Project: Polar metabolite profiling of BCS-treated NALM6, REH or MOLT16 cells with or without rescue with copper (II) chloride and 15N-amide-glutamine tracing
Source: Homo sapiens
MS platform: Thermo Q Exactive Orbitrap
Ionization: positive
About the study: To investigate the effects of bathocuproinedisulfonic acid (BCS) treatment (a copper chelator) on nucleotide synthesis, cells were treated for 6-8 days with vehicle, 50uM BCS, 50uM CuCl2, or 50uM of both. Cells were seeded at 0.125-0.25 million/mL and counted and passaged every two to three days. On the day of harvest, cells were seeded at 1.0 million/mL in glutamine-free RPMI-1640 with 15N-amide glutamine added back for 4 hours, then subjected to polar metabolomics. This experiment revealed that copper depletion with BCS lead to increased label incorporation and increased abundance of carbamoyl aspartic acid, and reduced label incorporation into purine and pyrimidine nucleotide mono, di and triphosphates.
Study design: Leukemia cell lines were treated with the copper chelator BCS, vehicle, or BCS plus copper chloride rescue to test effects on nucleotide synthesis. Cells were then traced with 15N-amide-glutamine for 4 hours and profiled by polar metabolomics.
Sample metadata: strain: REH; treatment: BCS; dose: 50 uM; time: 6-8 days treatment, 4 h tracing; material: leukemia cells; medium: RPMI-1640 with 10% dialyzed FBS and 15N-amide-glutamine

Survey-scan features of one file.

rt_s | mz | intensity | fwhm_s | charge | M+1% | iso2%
673 | 466.130 | 1.0e5 | 31 | - | - | -
674 | 387.063 | 9.0e5 | 38 | 1 | 13 | -
674 | 274.014 | 5.6e5 | 13 | - | - | -
674 | 195.977 | 1.8e5 | 13 | - | - | -
674 | 343.038 | 1.6e5 | 23 | - | - | -
674 | 130.032 | 1.0e5 | 13 | - | - | -
674 | 138.092 | 1.0e5 | 462 | - | - | -
674 | 181.097 | 8.6e4 | 13 | - | - | -
676 | 335.071 | 9.1e5 | 15 | 1 | 14 | -
676 | 308.062 | 3.1e5 | 28 | - | - | -
676 | 382.077 | 2.3e5 | 22 | - | - | -
676 | 428.105 | 1.8e5 | 13 | - | - | -
676 | 403.144 | 1.8e5 | 19 | - | - | -
676 | 260.196 | 1.4e5 | 15 | - | - | -
676 | 506.126 | 1.0e5 | 26 | - | - | -
676 | 497.125 | 1.0e5 | 22 | - | - | -
676 | 569.027 | 1.0e5 | 10 | - | - | -
676 | 245.040 | 9.8e4 | 7 | - | - | -
676 | 295.995 | 7.9e4 | 6 | - | - | -
677 | 277.066 | 3.1e5 | 28 | - | - | -
677 | 403.037 | 1.3e5 | 26 | - | - | -
679 | 251.087 | 4.1e5 | 18 | - | - | -
679 | 178.048 | 2.1e5 | 13 | - | - | -
679 | 333.056 | 1.4e5 | 15 | - | - | -
679 | 394.107 | 1.4e5 | 44 | - | - | -
679 | 375.042 | 8.2e4 | 6 | - | - | -
680 | 359.069 | 5.1e5 | 15 | - | - | -
680 | 243.026 | 3.1e5 | 13 | - | - | -
680 | 164.056 | 2.7e5 | 15 | - | - | -
680 | 370.077 | 2.4e5 | 25 | - | - | -
680 | 134.045 | 2.4e5 | 15 | - | - | -
680 | 200.030 | 1.5e5 | 12 | - | - | -
680 | 399.068 | 1.4e5 | 10 | - | - | -
682 | 363.066 | 4.4e5 | 18 | - | - | -
682 | 155.082 | 3.3e5 | 31 | - | - | -
682 | 319.112 | 2.6e5 | 16 | - | - | -
682 | 447.018 | 1.8e5 | 41 | - | - | -
682 | 280.113 | 1.0e5 | 28 | - | - | -
682 | 127.050 | 9.6e4 | 61 | - | - | -
683 | 211.035 | 2.2e5 | 12 | - | - | -
683 | 212.067 | 2.1e5 | 16 | - | - | -
683 | 181.025 | 1.9e5 | 13 | - | - | -
683 | 230.077 | 9.2e4 | 10 | - | - | -
685 | 391.043 | 4.3e5 | 15 | - | - | -
685 | 269.037 | 4.2e5 | 12 | - | - | -
685 | 382.108 | 1.6e5 | 41 | - | - | -
685 | 234.041 | 1.6e5 | 40 | - | - | -
685 | 199.035 | 1.3e5 | 12 | - | - | -
685 | 172.108 | 9.4e4 | 24 | - | - | -
685 | 377.165 | 8.8e4 | 31 | - | - | -
685 | 368.061 | 8.8e4 | 12 | - | - | -
686 | 307.065 | 1.7e5 | 16 | - | - | -
686 | 168.029 | 1.2e5 | 34 | - | - | -
686 | 330.042 | 8.7e4 | 18 | - | - | -
686 | 243.049 | 8.4e4 | 13 | - | - | -
688 | 470.080 | 5.5e5 | 15 | - | - | -
688 | 365.069 | 3.4e5 | 15 | - | - | -
688 | 360.112 | 2.6e5 | 16 | - | - | -
688 | 177.087 | 2.3e5 | 22 | - | - | -
688 | 494.057 | 2.2e5 | 15 | - | - | -
688 | 355.097 | 1.4e5 | 32 | - | - | -
688 | 395.997 | 1.1e5 | 13 | - | - | -
688 | 143.040 | 9.2e4 | 30 | - | - | -
688 | 381.041 | 9.0e4 | 9 | - | - | -
688 | 251.068 | 8.7e4 | 46 | - | - | -
689 | 206.114 | 6.1e5 | 33 | - | - | -
689 | 350.154 | 5.4e5 | 12 | 1 | 16 | -
689 | 202.035 | 2.4e5 | 16 | - | - | -
689 | 471.075 | 1.9e5 | 13 | - | - | -
689 | 495.110 | 1.8e5 | 43 | - | - | -
689 | 484.276 | 1.2e5 | 12 | - | - | -
689 | 363.149 | 1.1e5 | 12 | - | - | -
689 | 550.054 | 8.9e4 | 12 | - | - | -
689 | 315.081 | 8.1e4 | 16 | - | - | -
691 | 242.641 | 7.6e5 | 16 | 2 | 22 | -
691 | 343.052 | 3.9e5 | 12 | - | - | -
691 | 162.040 | 2.4e5 | 64 | - | - | -
691 | 287.086 | 1.3e5 | 19 | - | - | -
691 | 441.079 | 1.0e5 | 38 | - | - | -
691 | 477.098 | 9.2e4 | 46 | - | - | -
691 | 631.168 | 8.6e4 | 6 | - | - | -
691 | 424.155 | 8.1e4 | 7 | - | - | -
692 | 207.061 | 4.8e5 | 55 | - | - | -
692 | 361.086 | 2.8e5 | 31 | - | - | -
692 | 470.114 | 1.7e5 | 50 | - | - | -
692 | 329.045 | 1.6e5 | 43 | - | - | -
692 | 290.145 | 1.6e5 | 13 | - | - | -
692 | 187.001 | 9.6e4 | 12 | - | - | -
692 | 462.992 | 9.2e4 | 27 | - | - | -
694 | 636.226 | 6.4e5 | 15 | 1 | 31 | 15
694 | 330.028 | 1.9e5 | 31 | - | - | -
694 | 513.120 | 1.3e5 | 37 | - | - | -
694 | 266.134 | 1.1e5 | 102 | - | - | -
694 | 457.303 | 8.5e4 | 148 | - | - | -
695 | 645.129 | 4.2e5 | 16 | 1 | 27 | 17
695 | 252.993 | 3.9e5 | 34 | - | - | -
695 | 251.027 | 2.5e5 | 16 | - | - | -
695 | 183.040 | 1.6e5 | 22 | - | - | -
697 | 246.001 | 6.2e5 | 33 | - | - | -
697 | 189.051 | 6.2e5 | 42 | - | - | -
697 | 181.009 | 4.7e5 | 25 | - | - | -
697 | 129.018 | 1.8e5 | 46 | - | - | -
697 | 482.997 | 1.3e5 | 25 | - | - | -
697 | 303.031 | 8.7e4 | 7 | - | - | -
697 | 196.983 | 8.5e4 | 7 | - | - | -
698 | 451.119 | 4.2e5 | 24 | 1 | 19 | -
698 | 261.036 | 2.0e5 | 12 | - | - | -
698 | 334.984 | 1.4e5 | 21 | - | - | -
700 | 290.097 | 1.4e5 | 21 | - | - | -
700 | 410.092 | 9.5e4 | 19 | - | - | -
701 | 340.079 | 3.0e5 | 10 | - | - | -
701 | 425.083 | 1.6e5 | 18 | - | - | -
701 | 434.091 | 1.1e5 | 36 | - | - | -
703 | 346.087 | 8.1e5 | 18 | 1 | 12 | -
703 | 474.083 | 1.5e5 | 31 | - | - | -
703 | 275.050 | 1.5e5 | 18 | - | - | -
703 | 267.118 | 1.4e5 | 46 | - | - | -
703 | 327.102 | 1.3e5 | 36 | - | - | -
703 | 457.072 | 8.6e4 | 13 | - | - | -
703 | 190.108 | 8.1e4 | 375 | - | - | -
703 | 206.077 | 8.1e4 | 16 | - | - | -
704 | 147.029 | 5.4e5 | 49 | - | - | -
704 | 405.074 | 2.0e5 | 21 | - | - | -
704 | 469.129 | 2.0e5 | 21 | - | - | -
704 | 410.139 | 1.9e5 | 16 | - | - | -
704 | 437.104 | 1.4e5 | 21 | - | - | -
704 | 413.083 | 7.8e4 | 18 | - | - | -
704 | 512.137 | 7.8e4 | 27 | - | - | -
705 | 260.039 | 8.0e5 | 12 | 1 | 10 | -
705 | 383.092 | 6.9e5 | 34 | - | - | -
705 | 386.080 | 5.4e5 | 13 | 1 | 14 | -
705 | 336.091 | 2.0e5 | 21 | - | - | -
705 | 268.066 | 1.4e5 | 18 | - | - | -
705 | 467.025 | 1.2e5 | 42 | - | - | -
705 | 274.066 | 1.2e5 | 13 | - | - | -
705 | 445.038 | 9.8e4 | 10 | - | - | -
705 | 90.091 | 7.9e4 | 442 | - | - | -
707 | 320.107 | 3.8e5 | 13 | - | - | -
707 | 174.998 | 2.9e5 | 22 | - | - | -
707 | 172.024 | 1.9e5 | 39 | - | - | -
707 | 254.106 | 1.7e5 | 54 | - | - | -
707 | 255.008 | 1.6e5 | 22 | - | - | -
707 | 444.078 | 1.6e5 | 15 | - | - | -
707 | 336.999 | 1.3e5 | 10 | - | - | -
707 | 193.009 | 1.2e5 | 21 | - | - | -
707 | 740.009 | 1.2e5 | 15 | - | - | -
707 | 537.039 | 1.1e5 | 28 | - | - | -
707 | 487.028 | 1.0e5 | 15 | - | - | -
707 | 635.139 | 9.4e4 | 18 | - | - | -
707 | 209.056 | 9.2e4 | 10 | - | - | -
707 | 123.100 | 8.7e4 | 202 | - | - | -
707 | 272.087 | 7.8e4 | 10 | - | - | -
707 | 345.055 | 7.6e4 | 21 | - | - | -
708 | 238.038 | 4.5e5 | 10 | - | - | -
708 | 233.027 | 3.5e5 | 13 | - | - | -
708 | 302.097 | 3.0e5 | 15 | - | - | -
708 | 598.000 | 2.3e5 | 22 | 1 | 27 | -
708 | 443.094 | 2.3e5 | 19 | - | - | -
708 | 360.052 | 2.2e5 | 31 | - | - | -
708 | 211.019 | 1.8e5 | 22 | - | - | -
708 | 332.044 | 7.9e4 | 6 | - | - | -
708 | 160.134 | 7.6e4 | 434 | - | - | -
710 | 231.061 | 8.6e5 | 48 | 1 | 12 | -
710 | 613.155 | 8.5e5 | 18 | 1 | 24 | -
710 | 319.076 | 5.8e5 | 16 | 1 | 11 | -
710 | 240.050 | 2.3e5 | 13 | - | - | -
710 | 261.071 | 1.6e5 | 15 | - | - | -
710 | 144.029 | 1.3e5 | 70 | - | - | -
710 | 616.159 | 1.3e5 | 12 | - | - | -
710 | 302.061 | 1.2e5 | 12 | - | - | -
710 | 384.094 | 1.0e5 | 34 | - | - | -
710 | 354.102 | 9.4e4 | 28 | - | - | -
710 | 460.078 | 8.4e4 | 9 | - | - | -
710 | 406.097 | 7.9e4 | 13 | - | - | -
710 | 333.092 | 7.7e4 | 19 | - | - | -
711 | 244.045 | 6.0e5 | 13 | - | - | -
711 | 220.093 | 5.1e5 | 15 | - | - | -
711 | 354.047 | 4.6e5 | 18 | - | - | -
711 | 443.051 | 3.9e5 | 12 | 1 | 24 | -
711 | 465.032 | 2.7e5 | 18 | - | - | -
711 | 289.066 | 2.0e5 | 21 | - | - | -
711 | 165.051 | 1.7e5 | 16 | - | - | -
711 | 166.065 | 1.6e5 | 27 | - | - | -
711 | 323.045 | 1.5e5 | 10 | - | - | -
711 | 395.091 | 1.2e5 | 19 | - | - | -
711 | 274.040 | 1.1e5 | 13 | - | - | -
711 | 264.082 | 1.0e5 | 10 | - | - | -
711 | 194.030 | 9.5e4 | 10 | - | - | -
711 | 202.119 | 9.1e4 | 27 | - | - | -
711 | 266.026 | 8.2e4 | 10 | - | - | -
713 | 619.163 | 5.2e5 | 15 | 1 | 17 | -
713 | 82.014 | 2.4e5 | 16 | - | - | -
713 | 269.037 | 1.9e5 | 18 | - | - | -
713 | 371.073 | 1.7e5 | 19 | - | - | -
713 | 473.105 | 1.4e5 | 13 | - | - | -
713 | 315.066 | 1.2e5 | 13 | - | - | -
713 | 226.035 | 1.1e5 | 10 | - | - | -
714 | 213.036 | 1.7e5 | 13 | - | - | -
714 | 259.092 | 1.7e5 | 15 | - | - | -
714 | 506.077 | 1.5e5 | 19 | - | - | -
